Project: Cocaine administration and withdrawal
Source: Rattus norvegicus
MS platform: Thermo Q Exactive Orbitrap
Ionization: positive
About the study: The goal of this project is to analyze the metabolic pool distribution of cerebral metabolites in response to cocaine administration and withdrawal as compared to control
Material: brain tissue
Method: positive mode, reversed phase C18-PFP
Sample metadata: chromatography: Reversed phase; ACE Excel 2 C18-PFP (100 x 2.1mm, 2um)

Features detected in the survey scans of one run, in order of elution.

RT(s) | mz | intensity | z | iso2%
38 | 106.1 | 1.3e6 | - | -
38 | 170.2 | 7.7e5 | - | -
38 | 222.1 | 7.5e5 | 1 | 12
38 | 206.2 | 3.7e5 | - | -
38 | 329.8 | 2.9e5 | - | -
38 | 358.3 | 2.2e5 | - | -
38 | 114.2 | 1.5e5 | - | -
39 | 90.1 | 8.9e6 | 1 | -
39 | 142.1 | 4.0e5 | 1 | -
39 | 133.2 | 3.6e5 | - | -
39 | 398.9 | 2.4e5 | - | -
39 | 134.2 | 2.1e5 | - | -
39 | 126.2 | 2.1e5 | - | -
39 | 324.9 | 1.7e5 | - | -
39 | 184.1 | 9.3e6 | 1 | -
39 | 147.1 | 8.5e6 | - | -
39 | 216.1 | 6.7e5 | 1 | -
39 | 292.9 | 2.0e5 | 1 | -
39 | 120.1 | 1.9e6 | - | -
39 | 132.2 | 3.3e5 | - | -
39 | 130.2 | 1.8e5 | - | -
39 | 277.1 | 1.8e5 | - | -
40 | 258.2 | 4.5e6 | 1 | 2
40 | 162.2 | 4.3e6 | 1 | -
40 | 148.1 | 6.1e6 | 1 | 1
40 | 306.9 | 2.2e5 | 1 | -
40 | 334.1 | 1.9e5 | - | -
41 | 198.1 | 1.1e6 | 1 | 3
41 | 334.9 | 3.4e5 | 1 | -
41 | 327.7 | 2.3e5 | 1 | -
41 | 121.2 | 5.9e5 | 1 | -
41 | 170.1 | 5.8e5 | - | -
41 | 350.0 | 2.7e5 | 1 | 18
41 | 248.1 | 2.4e5 | 1 | 6
41 | 241.0 | 2.1e5 | 1 | 8
41 | 356.9 | 2.1e5 | 1 | 18
41 | 332.0 | 1.6e5 | 1 | -
41 | 166.1 | 1.7e6 | 1 | 7
41 | 285.9 | 9.9e5 | 1 | 5
41 | 278.9 | 7.2e5 | 1 | -
41 | 205.2 | 4.8e5 | - | -
41 | 169.2 | 3.7e5 | - | -
41 | 188.1 | 1.5e5 | - | -
42 | 309.1 | 2.6e5 | - | -
43 | 146.2 | 6.2e5 | - | -
43 | 440.9 | 3.6e5 | 1 | 6
43 | 191.1 | 3.0e5 | 1 | -
43 | 310.1 | 2.9e5 | 1 | -
43 | 173.1 | 2.5e5 | - | -
43 | 514.9 | 2.2e5 | 1 | 10
43 | 145.1 | 1.9e5 | - | -
43 | 282.1 | 1.5e5 | 1 | 29
43 | 360.0 | 8.6e5 | 1 | -
43 | 153.0 | 5.9e5 | 1 | -
43 | 175.1 | 4.6e5 | - | -
43 | 127.1 | 4.2e5 | 1 | 15
43 | 782.8 | 3.6e5 | 1 | 17
43 | 132.2 | 1.7e5 | - | -
43 | 93.1 | 1.8e7 | 1 | 1
43 | 185.0 | 3.1e6 | 1 | 2
43 | 104.2 | 2.0e6 | 1 | -
43 | 110.2 | 1.8e6 | - | -
43 | 111.0 | 1.3e6 | 1 | -
43 | 124.9 | 8.4e5 | - | -
43 | 684.8 | 7.5e5 | 1 | 8
43 | 701.8 | 5.0e5 | 1 | 11
44 | 203.2 | 1.7e6 | 1 | -
44 | 162.1 | 5.6e5 | - | -
44 | 458.0 | 3.4e5 | 1 | -
44 | 176.0 | 1.9e5 | - | -
45 | 116.1 | 3.3e7 | 1 | -
45 | 230.9 | 2.0e6 | 1 | -
45 | 207.8 | 6.0e5 | 1 | -
45 | 222.0 | 3.7e5 | 1 | -
45 | 336.9 | 1.8e5 | 1 | -
46 | 198.1 | 2.5e5 | - | -
46 | 190.2 | 2.3e5 | - | -
47 | 508.2 | 1.7e5 | - | -
47 | 255.0 | 1.7e5 | 1 | -
47 | 272.0 | 2.0e6 | 1 | 4
47 | 508.8 | 1.1e6 | 1 | 6
47 | 525.7 | 5.9e5 | 1 | 8
48 | 758.7 | 3.8e5 | 1 | 7
48 | 775.5 | 1.7e5 | 1 | 16
49 | 175.2 | 2.0e6 | 1 | 2
49 | 521.4 | 1.6e5 | - | -
49 | 118.1 | 3.9e5 | - | -
49 | 504.8 | 3.0e5 | 1 | -
49 | 486.7 | 2.7e5 | 1 | -
49 | 522.0 | 1.2e6 | 1 | 6
50 | 306.1 | 2.0e5 | 1 | 4
50 | 168.2 | 1.5e5 | - | -
51 | 255.1 | 2.6e6 | 1 | 2
52 | 150.1 | 1.1e6 | 1 | -
53 | 684.0 | 1.2e6 | 1 | 12
53 | 666.8 | 1.2e6 | 1 | 8
54 | 666.2 | 2.4e5 | - | -
54 | 683.3 | 1.9e5 | - | -
54 | 278.1 | 8.5e5 | 1 | 4
55 | 160.2 | 3.8e5 | 1 | -
